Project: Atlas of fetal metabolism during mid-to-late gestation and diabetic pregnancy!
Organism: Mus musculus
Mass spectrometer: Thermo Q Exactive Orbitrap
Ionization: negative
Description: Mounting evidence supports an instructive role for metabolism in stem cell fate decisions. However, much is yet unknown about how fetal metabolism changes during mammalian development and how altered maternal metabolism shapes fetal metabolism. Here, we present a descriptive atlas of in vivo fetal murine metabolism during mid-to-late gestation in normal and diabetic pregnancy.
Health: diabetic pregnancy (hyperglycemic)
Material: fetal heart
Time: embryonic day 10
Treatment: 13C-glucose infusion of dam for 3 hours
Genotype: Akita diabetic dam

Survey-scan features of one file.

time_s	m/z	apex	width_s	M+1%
64	94.9795	1.0e6	34	-
83	182.9637	1.8e7	1568	-
83	77.4778	1.8e6	12	-
83	883.5352	6.9e5	25	57
86	697.2919	4.8e7	17	38
86	653.3018	4.3e6	19	32
86	485.4012	2.3e6	17	-
86	681.2968	1.5e6	14	39
86	678.2969	1.4e6	17	35
86	971.5735	1.2e6	20	59
86	885.5501	1.1e6	14	51
86	77.5896	8.1e5	17	-
86	510.2857	7.2e5	30	-
86	326.1475	5.1e5	19	-
86	564.3446	5.1e5	11	-
86	332.1745	4.6e5	9	-
86	844.5696	4.5e5	36	-
89	485.2828	4.3e8	22	32
89	325.1846	4.3e7	22	20
89	339.2001	2.9e7	25	21
89	483.2760	3.6e6	22	26
89	470.2574	1.3e6	28	-
89	337.2059	1.2e6	28	-
89	121.3215	1.0e6	22	-
89	842.5555	1.0e6	22	-
89	308.2961	8.5e5	33	-
89	381.2319	8.4e5	22	-
89	337.3119	7.6e5	19	-
89	397.2267	7.4e5	24	-
89	323.1692	7.3e5	22	-
89	818.5562	6.9e5	33	-
89	527.2647	6.6e5	19	-
89	431.3377	6.2e5	24	-
89	417.2110	4.9e5	22	-
89	866.5563	4.5e5	33	-
92	283.2646	2.7e8	24	20
92	547.2833	9.5e7	25	33
92	311.1691	4.3e7	22	17
92	281.2491	2.3e7	24	18
92	297.1533	1.5e7	22	18
92	265.1483	6.9e6	22	11
92	269.2491	6.5e6	24	22
92	255.2782	5.5e6	16	-
92	255.1251	5.0e6	19	17
92	255.1908	3.9e6	16	-
92	293.1797	3.1e6	22	17
92	485.2460	2.4e6	25	47
92	484.9995	2.4e6	20	33
92	384.3124	2.2e6	24	26
92	280.1408	2.2e6	30	21
92	280.3168	2.2e6	16	-
92	335.1870	2.2e6	22	26
92	303.2000	2.0e6	22	-
92	309.1749	2.0e6	24	14
92	255.3372	1.9e6	14	-
92	255.1792	1.9e6	19	-
92	280.2157	1.6e6	22	-
92	485.1720	1.5e6	22	-
92	353.2005	1.5e6	24	-
92	313.0791	1.4e6	22	-
92	613.5419	1.4e6	19	34
92	400.3067	1.4e6	27	32
92	255.2632	1.4e6	27	-
92	321.2108	1.2e6	19	-
92	401.2911	1.1e6	30	22
92	469.2500	9.7e5	22	-
92	486.2496	9.2e5	19	-
92	183.0105	7.9e5	19	-
92	501.2782	7.5e5	27	-
92	485.2138	7.3e5	31	-
92	303.2335	7.2e5	16	-
92	278.1268	5.7e5	24	-
92	487.2618	5.5e5	22	-
92	327.2333	5.1e5	14	-
92	485.3611	5.1e5	31	-
92	77.4768	4.8e5	25	-
92	91.2439	4.8e5	24	-
92	309.2802	4.7e5	16	-
92	425.2576	4.5e5	28	-
92	465.3703	4.5e5	24	-
92	473.2824	4.2e5	14	-
92	241.0568	3.9e5	14	-
94	255.2332	8.1e8	22	17
94	227.2017	4.0e8	19	14
94	447.1347	2.6e7	19	19
94	297.2439	1.1e7	19	19
94	449.1508	9.8e6	22	24
94	241.2174	9.3e6	22	18
94	357.3014	4.8e6	27	23
94	253.2177	4.8e6	19	19
94	371.2806	2.9e6	19	-
94	324.2544	2.4e6	30	24
94	275.1690	2.1e6	19	-
94	356.2811	2.1e6	24	24
94	279.2337	2.0e6	19	26
94	280.2778	2.0e6	27	-
94	585.5104	1.7e6	13	40
94	283.2293	1.5e6	13	-
94	295.2281	1.5e6	16	-
94	326.2704	1.4e6	24	-
94	372.2751	1.3e6	27	-
94	239.2015	1.3e6	16	-
94	256.1929	1.2e6	16	-
94	280.2949	1.1e6	27	-
94	336.3276	1.1e6	22	-
94	373.2599	1.1e6	27	-
94	267.2333	1.1e6	24	-
94	280.2857	9.5e5	24	-
94	280.2302	9.2e5	16	-
94	279.1637	8.5e5	24	-
94	280.3305	8.1e5	19	-
94	283.3305	7.3e5	19	-
94	223.0282	6.9e5	28	-
94	283.2955	6.5e5	27	-
94	557.4791	6.4e5	16	-
94	376.2166	5.8e5	22	-
94	278.2996	5.8e5	11	-
94	421.2264	5.7e5	30	-
94	309.1538	5.6e5	19	-
94	299.0263	5.1e5	16	-
94	410.1781	4.8e5	16	-
94	373.1697	4.7e5	16	-
94	277.1444	4.2e5	11	-
94	240.0590	4.1e5	22	-
97	280.2649	4.0e8	30	19
97	278.2493	1.0e8	27	19
97	199.1700	1.4e7	16	15
97	248.0803	8.7e6	19	26
97	385.1791	8.4e6	22	23
97	205.1594	7.6e6	24	15
97	269.2126	6.5e6	16	19
97	329.2699	4.3e6	27	24
97	299.2595	3.4e6	19	-
97	213.1857	3.4e6	16	14
97	355.1684	3.1e6	22	19
97	298.2389	2.9e6	22	21
97	239.0598	2.8e6	24	-
97	271.2282	2.3e6	19	-
97	339.2288	1.9e6	30	19
97	255.1746	1.9e6	16	-
97	391.2011	1.8e6	24	-
97	197.1542	1.6e6	14	-
97	311.2232	1.5e6	19	-
97	374.2008	1.5e6	19	-
97	412.1899	1.3e6	19	-
97	536.5051	1.3e6	16	-
97	508.4735	1.2e6	11	-
97	511.4737	1.0e6	16	-
97	283.1922	1.0e6	16	-
97	145.0498	9.8e5	19	-
97	255.2110	9.3e5	30	-
97	270.2079	9.1e5	16	-
97	70.0662	9.1e5	27	-
97	225.1859	8.2e5	13	-
97	329.2339	8.1e5	22	-
97	227.2270	7.9e5	16	-
97	239.1291	7.0e5	19	-
97	249.1499	6.5e5	19	-
97	168.9887	6.1e5	11	-
97	315.2547	5.9e5	16	-
97	408.2070	5.6e5	13	-
97	227.2200	5.4e5	19	-
97	211.1701	5.2e5	14	-
97	251.2017	5.1e5	19	-
97	70.8162	5.1e5	27	-
97	268.2289	5.0e5	11	-
97	267.1967	4.9e5	13	-
97	233.1548	4.8e5	19	-
100	296.2598	9.4e7	22	18
100	294.2441	3.8e7	22	19
100	171.1384	2.4e7	16	10
100	292.2286	9.6e6	24	20
100	254.2493	9.5e6	27	10
100	310.2392	8.3e6	22	24
100	276.2337	7.3e6	19	16
100	185.1542	4.7e6	16	-
100	265.1085	4.6e6	24	13
100	342.2652	4.3e6	27	24
100	385.1662	4.3e6	22	25
100	308.2236	4.2e6	19	16
100	282.2806	4.0e6	30	-
100	401.1609	3.8e6	22	27
100	280.2810	2.6e6	30	-
100	269.1401	2.5e6	16	-
100	211.1337	2.1e6	16	-
100	241.0723	1.8e6	19	43
100	340.2494	1.8e6	24	-
100	280.3928	1.7e6	32	-
100	373.2961	1.4e6	24	-
100	306.2076	1.4e6	19	-
100	241.1811	1.3e6	16	-
100	323.2703	1.3e6	19	-
100	332.2363	1.2e6	19	-
100	280.2027	1.2e6	19	-
100	346.2159	9.8e5	22	-
100	356.2447	9.6e5	24	-
100	227.1559	9.6e5	19	-
100	412.1767	8.9e5	19	-
100	183.1385	8.8e5	16	-
100	255.2933	8.5e5	14	-
